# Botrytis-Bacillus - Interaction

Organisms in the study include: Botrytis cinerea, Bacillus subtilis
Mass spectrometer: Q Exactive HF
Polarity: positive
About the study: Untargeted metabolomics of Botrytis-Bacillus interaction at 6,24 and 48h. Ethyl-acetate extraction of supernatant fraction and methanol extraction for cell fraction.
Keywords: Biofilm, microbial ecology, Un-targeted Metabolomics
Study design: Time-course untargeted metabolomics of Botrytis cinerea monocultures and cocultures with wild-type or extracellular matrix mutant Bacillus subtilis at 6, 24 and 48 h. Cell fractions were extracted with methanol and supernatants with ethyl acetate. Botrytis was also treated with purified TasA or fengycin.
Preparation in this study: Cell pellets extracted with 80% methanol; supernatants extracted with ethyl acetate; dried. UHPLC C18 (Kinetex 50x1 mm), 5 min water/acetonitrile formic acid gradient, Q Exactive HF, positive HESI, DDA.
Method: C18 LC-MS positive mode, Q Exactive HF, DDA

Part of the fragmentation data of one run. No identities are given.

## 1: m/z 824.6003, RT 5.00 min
{"productMz": [376.2595, 74.0971, 449.3491, 224.1167, 302.1873, 658.7615, 376.1208, 308.3181, 89.9503],
 "int": [100, 78, 37, 7, 3, 3, 3, 3, 2]}

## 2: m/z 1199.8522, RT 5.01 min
{"productMz": [376.2595, 449.3490, 303.3215, 586.9786, 834.8579, 1131.2374, 536.1225, 103.9809, 241.7964, 84.8825, 95.1175],
 "int": [100, 61, 13, 8, 7, 6, 6, 6, 6, 5, 5]}

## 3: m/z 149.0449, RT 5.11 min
{"productMz": [91.0581, 73.0475, 121.0290, 149.0455, 93.0370, 75.0267, 107.0855, 65.0393, 121.0394, 53.9539, 134.8739],
 "int": [100, 64, 60, 54, 53, 39, 19, 18, 15, 14, 13]}

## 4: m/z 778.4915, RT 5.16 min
{"productMz": [364.2878, 168.0690, 66.0610, 110.1420],
 "int": [100, 10, 4, 4]}

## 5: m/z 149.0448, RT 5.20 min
{"productMz": [91.0578, 121.0289, 149.0450, 73.0474, 93.0369, 75.0268, 121.0392, 109.9408, 75.9627],
 "int": [100, 50, 47, 37, 34, 25, 14, 11, 11]}

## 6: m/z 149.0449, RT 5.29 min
{"productMz": [91.0580, 73.0475, 149.0449, 93.0370, 121.0286, 75.0267, 65.0390, 115.9704],
 "int": [100, 55, 52, 44, 40, 20, 14, 13]}

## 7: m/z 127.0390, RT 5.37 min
{"productMz": [127.0393, 71.0497, 55.0184, 109.0285, 99.0443, 81.0705, 81.0339, 67.9354, 53.0392, 86.0968, 66.0082, 85.0648],
 "int": [100, 11, 10, 9, 7, 7, 7, 7, 6, 6, 5, 5]}

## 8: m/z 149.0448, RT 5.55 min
{"productMz": [91.0579, 73.0475, 121.0289, 93.0371, 149.0452, 75.0267, 121.0393, 79.9774, 55.9557, 82.0456],
 "int": [100, 47, 44, 42, 38, 27, 18, 12, 11, 10]}

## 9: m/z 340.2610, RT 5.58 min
{"productMz": [74.0970, 98.9845, 222.8985, 57.0705, 160.0778, 74.8967, 155.0449, 88.0093, 125.8588],
 "int": [100, 39, 14, 9, 6, 6, 6, 6, 6]}

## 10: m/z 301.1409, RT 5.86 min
{"productMz": [301.1413, 217.7511, 165.9773, 84.0811, 298.9642, 88.9884, 75.0696],
 "int": [100, 54, 26, 20, 4, 4, 4]}

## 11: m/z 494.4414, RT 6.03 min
{"productMz": [74.0970, 217.8731, 57.0706, 303.3208, 484.8264, 337.7683, 176.2107, 405.9163],
 "int": [100, 41, 12, 8, 4, 4, 4, 3]}

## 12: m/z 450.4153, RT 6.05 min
{"productMz": [74.0970, 220.6295, 57.0706, 60.8586, 164.2746, 75.0689, 166.2334, 84.7764],
 "int": [100, 16, 14, 3, 3, 3, 3, 3]}

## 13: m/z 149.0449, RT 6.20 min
{"productMz": [121.0289, 91.0576, 149.0451, 73.0472, 93.0370, 58.9147, 121.0402, 59.0467],
 "int": [100, 86, 50, 48, 40, 37, 37, 36]}

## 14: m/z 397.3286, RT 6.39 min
{"productMz": [397.3287, 218.6415, 218.6690, 303.3239, 119.2830, 149.3152, 238.5981, 63.8081],
 "int": [100, 13, 11, 4, 3, 3, 3, 3]}

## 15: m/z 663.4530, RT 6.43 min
{"productMz": [495.2656, 439.2030, 383.1404, 327.0774, 551.3271, 57.0706, 607.3885, 55.0285, 147.1172, 303.3278, 306.9138, 51.0382, 331.7535, 101.8581, 220.0887],
 "int": [100, 65, 56, 44, 39, 31, 8, 5, 3, 3, 3, 3, 3, 3, 3]}

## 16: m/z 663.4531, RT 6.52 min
{"productMz": [495.2657, 439.2030, 383.1405, 551.3282, 327.0778, 57.0706, 607.3888, 55.0280, 251.0464],
 "int": [100, 62, 47, 39, 36, 25, 8, 4, 3]}

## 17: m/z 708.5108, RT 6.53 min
{"productMz": [495.2657, 439.2030, 551.3282, 383.1404, 607.3906, 327.0776, 57.0706, 663.4533, 55.0282, 224.2020],
 "int": [100, 62, 48, 45, 29, 21, 17, 7, 4, 2]}

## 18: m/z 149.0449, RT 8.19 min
{"productMz": [91.0577, 93.0371, 149.0448, 121.0287, 73.0474, 121.0388],
 "int": [100, 63, 54, 43, 41, 26]}

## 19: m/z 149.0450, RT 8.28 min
{"productMz": [91.0578, 149.0448, 93.0371, 73.0474, 121.0291, 75.0265, 116.9722, 51.0314, 76.0759, 75.9585],
 "int": [100, 64, 59, 49, 35, 31, 20, 18, 17, 17]}

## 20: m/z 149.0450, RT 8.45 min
{"productMz": [91.0580, 149.0449, 93.0369, 73.0473, 121.0283, 75.0267, 115.9703, 107.9065, 131.9745, 113.9640, 53.9570],
 "int": [100, 56, 49, 49, 40, 31, 20, 19, 18, 14, 11]}

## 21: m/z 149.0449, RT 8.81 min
{"productMz": [91.0578, 149.0447, 93.0373, 73.0474, 121.0287, 115.9704, 107.9063, 75.0266, 143.9272, 116.9657, 113.9639, 121.0386, 72.9377, 65.9514, 72.9669],
 "int": [100, 62, 54, 54, 46, 41, 35, 33, 19, 18, 17, 14, 13, 11, 11]}

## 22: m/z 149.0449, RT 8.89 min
{"productMz": [91.0578, 149.0448, 93.0369, 73.0474, 115.9705, 75.0268, 107.9065, 121.0285, 143.9270, 65.0394, 116.9664, 79.9491],
 "int": [100, 71, 46, 39, 33, 31, 29, 28, 22, 18, 12, 10]}

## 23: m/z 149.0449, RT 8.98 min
{"productMz": [91.0579, 73.0475, 149.0447, 93.0369, 115.9699, 75.0267, 121.0284, 116.9665, 143.9275, 138.9858, 107.9066, 65.0393, 64.0296, 91.9088, 90.9485],
 "int": [100, 54, 52, 49, 37, 33, 30, 23, 23, 20, 17, 13, 11, 11, 10]}

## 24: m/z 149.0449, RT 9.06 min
{"productMz": [91.0577, 149.0446, 73.0473, 93.0375, 121.0285, 115.9699, 143.9272, 75.0267, 116.9665, 138.9864, 107.9064, 95.8949],
 "int": [100, 65, 57, 56, 35, 34, 22, 22, 16, 15, 14, 10]}

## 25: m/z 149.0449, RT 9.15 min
{"productMz": [91.0580, 149.0447, 93.0370, 73.0476, 121.0287, 75.0267, 115.9700, 116.9663, 143.9272, 65.0393, 125.9173, 107.9060, 79.9494, 88.0398, 141.9944, 121.0384],
 "int": [100, 54, 46, 39, 31, 24, 20, 13, 13, 13, 13, 11, 9, 9, 8, 8]}

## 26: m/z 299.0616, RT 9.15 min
{"productMz": [299.0616, 283.0298, 285.0273, 220.2121, 220.1806, 91.0577, 281.0524, 224.0961, 195.2202, 119.8583, 127.0289, 110.8612],
 "int": [100, 22, 8, 7, 7, 6, 5, 4, 3, 3, 3, 3]}

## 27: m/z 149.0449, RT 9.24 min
{"productMz": [91.0578, 149.0448, 93.0372, 73.0473, 75.0268, 121.0286, 115.9702, 138.9858, 107.9065],
 "int": [100, 59, 55, 34, 32, 27, 21, 13, 12]}

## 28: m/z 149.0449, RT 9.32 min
{"productMz": [91.0580, 149.0446, 73.0476, 115.9700, 93.0368, 75.0268, 121.0286, 138.9863, 116.9666, 143.9272, 64.0549],
 "int": [100, 45, 44, 38, 36, 28, 26, 14, 12, 9, 9]}

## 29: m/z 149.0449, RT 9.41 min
{"productMz": [91.0579, 149.0453, 73.0475, 93.0369, 115.9700, 121.0288, 75.0267, 65.0392, 138.9863, 116.9657, 107.9063],
 "int": [100, 64, 57, 46, 43, 30, 27, 16, 14, 14, 13]}

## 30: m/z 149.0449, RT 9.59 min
{"productMz": [91.0579, 149.0448, 93.0373, 73.0474, 75.0266, 115.9703, 121.0286, 116.9661, 143.9272, 107.9061, 79.9496, 77.0365, 138.9847],
 "int": [100, 55, 44, 38, 36, 17, 17, 14, 14, 12, 10, 9, 8]}

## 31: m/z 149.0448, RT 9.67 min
{"productMz": [91.0579, 149.0445, 93.0371, 73.0476, 121.0289, 75.0267, 115.9703, 116.9667, 138.9868, 107.9062, 64.8847, 72.9396],
 "int": [100, 51, 44, 44, 27, 26, 16, 15, 13, 9, 8, 7]}

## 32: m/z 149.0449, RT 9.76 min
{"productMz": [91.0580, 149.0451, 93.0373, 73.0475, 121.0285, 75.0268, 115.9701, 138.9863, 75.9774, 121.0382, 143.9275, 107.9055, 119.8709],
 "int": [100, 52, 47, 39, 28, 26, 18, 10, 9, 8, 8, 7, 7]}
